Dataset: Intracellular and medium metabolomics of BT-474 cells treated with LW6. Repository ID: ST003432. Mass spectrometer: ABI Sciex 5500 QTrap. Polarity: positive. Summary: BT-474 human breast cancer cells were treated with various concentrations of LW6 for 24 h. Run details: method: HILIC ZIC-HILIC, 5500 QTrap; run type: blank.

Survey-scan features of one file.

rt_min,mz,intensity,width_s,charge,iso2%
3.38,86.096,9.1e2,12,-,-
3.54,69.070,5.0e2,11,-,-
3.85,86.096,5.2e2,16,-,-
4.35,69.070,1.6e3,4,-,-
4.40,86.096,1.8e3,9,-,-
4.78,69.070,1.1e3,6,-,-
4.78,86.096,1.0e3,6,-,-
5.25,122.027,1.9e4,45,-,-
6.80,122.027,3.3e4,20,-,-
7.22,90.055,1.3e5,5,-,-
7.22,76.039,2.0e4,38,-,-
7.67,122.027,2.7e4,8,-,-
10.07,60.080,5.8e2,15,-,-
